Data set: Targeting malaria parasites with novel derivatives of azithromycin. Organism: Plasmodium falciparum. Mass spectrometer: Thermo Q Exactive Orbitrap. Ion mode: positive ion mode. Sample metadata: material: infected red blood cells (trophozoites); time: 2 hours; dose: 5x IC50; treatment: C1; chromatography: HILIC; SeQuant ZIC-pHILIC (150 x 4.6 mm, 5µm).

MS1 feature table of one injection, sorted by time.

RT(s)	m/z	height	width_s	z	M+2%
1648	203.107	8.1e4	15	-	-
1649	183.065	1.5e5	17	-	-
1649	312.217	1.3e5	17	-	-
1649	128.954	1.1e5	15	-	-
1649	128.070	4.9e4	5	-	-
1650	221.117	1.1e5	16	-	-
1650	150.027	1.0e5	18	-	-
1650	435.333	7.2e4	7	-	-
1650	238.144	5.0e4	14	-	-
1650	225.149	2.7e4	4	-	-
1650	211.133	2.3e4	9	-	-
1650	317.172	6.0e4	7	-	-
1650	325.221	6.0e4	8	-	-
1650	177.091	5.8e4	8	-	-
1650	224.100	5.5e4	7	-	-
1650	142.948	4.8e4	20	-	-
1650	340.691	4.5e4	10	-	-
1650	350.267	2.6e4	13	-	-
1651	137.046	7.6e4	13	-	-
1651	236.165	6.4e4	12	-	-
1651	302.565	5.6e4	11	-	-
1651	310.746	4.9e4	8	-	-
1651	281.165	4.7e4	7	-	-
1651	213.178	4.5e4	11	-	-
1651	215.094	4.3e4	13	-	-
1652	179.107	1.2e5	280	-	-
1652	526.374	1.2e5	12	-	-
1652	459.272	6.6e4	18	-	-
1652	195.065	5.9e4	7	-	-
1652	412.796	5.7e4	4	-	-
1652	503.298	5.1e4	18	-	-
1652	210.149	4.1e4	11	-	-
1652	454.242	3.2e4	7	-	-
1652	308.091	2.8e4	9	-	-
1653	330.008	6.4e4	8	-	-
1653	415.245	6.2e4	17	-	-
1653	135.117	2.9e4	5	-	-
1653	207.159	2.8e4	8	-	-
1654	223.169	5.8e4	8	-	-
1654	185.117	2.7e4	10	-	-
1654	258.170	2.5e4	10	-	-
1655	173.129	9.0e4	11	-	-
1655	227.268	9.0e4	9	-	-
1655	526.873	8.3e4	8	-	-
1655	251.164	8.2e4	86	-	-
1655	171.138	7.5e4	6	-	-
1655	191.180	6.9e4	6	-	-
1655	428.277	3.3e4	11	-	-
1655	154.098	2.9e4	12	-	-
1655	176.961	2.9e4	5	-	-
1656	242.175	1.4e5	19	-	-
1656	290.186	1.4e5	23	-	-
1656	434.882	1.2e5	14	-	-
1656	257.153	1.2e5	9	-	-
1656	343.154	9.0e4	9	-	-
1656	234.206	8.1e4	13	-	-
1656	453.601	7.5e4	8	-	-
1657	102.091	1.3e5	16	-	-
1657	286.958	1.1e5	13	-	-
1657	332.258	1.0e5	6	-	-
1657	200.128	4.8e4	8	-	-
1657	164.107	3.9e4	11	-	-
1658	253.191	1.5e5	9	-	-
1658	451.909	1.3e5	11	-	-
1658	244.227	1.2e5	5	-	-
1658	273.236	1.1e5	3	-	-
1658	129.102	1.0e5	6	-	-
1658	413.289	1.0e5	17	-	-
1658	211.170	5.6e4	10	-	-
1658	132.102	5.2e4	12	-	-
1658	239.139	5.1e4	13	-	-
1659	365.207	1.6e5	11	-	-
1659	170.154	1.5e5	11	-	-
1659	360.181	1.5e5	15	-	-
1659	200.173	1.4e5	16	-	-
1659	305.251	1.4e5	10	-	-
1659	177.127	1.3e5	8	-	-
1659	224.165	1.3e5	10	-	-
1659	209.154	1.3e5	24	-	-
1659	183.102	1.0e5	7	-	-
1659	185.154	7.4e4	7	-	-
1659	173.173	6.7e4	10	-	-
1659	271.201	6.3e4	12	-	-
1659	346.033	4.8e4	8	-	-
1659	193.134	4.2e4	6	-	-
1660	198.185	1.4e5	6	-	-
1660	240.159	1.1e5	8	-	-
1660	244.191	1.1e5	7	-	-
1660	202.181	7.3e4	7	-	-
1660	153.127	7.1e4	11	-	-
1660	98.984	6.5e4	7	-	-
1660	152.057	6.3e4	12	-	-
1660	155.118	4.0e4	5	-	-
1661	191.164	1.4e5	16	-	-
1661	201.185	1.2e5	6	-	-
1661	230.174	7.2e4	13	-	-
1661	181.122	6.2e4	14	-	-
1661	197.154	6.0e4	8	-	-
1661	91.054	4.7e4	6	-	-
1662	268.104	1.5e5	15	-	-
